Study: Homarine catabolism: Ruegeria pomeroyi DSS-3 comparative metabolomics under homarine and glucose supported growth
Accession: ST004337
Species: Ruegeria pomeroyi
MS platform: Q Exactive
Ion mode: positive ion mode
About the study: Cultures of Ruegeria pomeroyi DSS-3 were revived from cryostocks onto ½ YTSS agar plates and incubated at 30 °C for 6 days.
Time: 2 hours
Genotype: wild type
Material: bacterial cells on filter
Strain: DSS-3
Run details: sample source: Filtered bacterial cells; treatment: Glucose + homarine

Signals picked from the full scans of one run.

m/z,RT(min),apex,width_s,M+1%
194.1176,8.60,2.6e6,16,13
234.0770,8.67,6.2e5,30,-
105.0743,8.67,2.3e5,33,-
144.9821,8.68,6.5e5,28,-
177.0360,8.71,5.3e6,14,4
146.9803,8.71,2.9e5,29,7
193.0101,8.73,7.7e5,16,6
62.0608,8.73,3.9e5,40,-
258.1174,8.73,3.8e5,13,10
174.0387,8.73,2.8e5,16,8
138.0550,8.74,1.1e6,14,8
72.0815,8.74,5.0e5,23,7
218.0626,8.74,3.7e5,14,8
114.0916,8.74,2.4e5,115,-
155.0540,8.76,2.3e7,13,5
171.1128,8.76,1.5e6,272,-
152.0567,8.76,1.1e6,13,7
331.0828,8.76,5.8e5,13,9
309.1008,8.76,2.2e5,10,-
156.0515,8.78,2.7e5,13,-
138.0276,8.78,2.1e5,13,-
126.1366,8.79,2.2e6,18,6
80.1316,8.81,6.9e5,19,6
125.1304,8.81,2.0e5,16,-
295.1288,8.84,8.2e5,16,17
261.1445,9.03,1.9e6,25,12
338.3416,9.03,4.0e5,96,-
194.0846,9.03,3.1e5,93,-
215.0815,9.05,4.7e5,15,-
118.0654,9.06,4.5e5,35,-
122.0814,9.08,2.2e6,12,4
213.0985,9.08,4.9e5,68,-
143.0815,9.21,1.2e6,14,7
73.0767,9.27,1.7e6,3,-
101.0714,9.27,1.6e6,3,-
87.0923,9.27,8.1e5,4,-
97.0765,9.27,7.8e5,3,-
112.0872,9.27,4.9e5,3,-
181.0114,9.27,4.2e5,3,-
140.0819,9.27,3.8e5,3,-
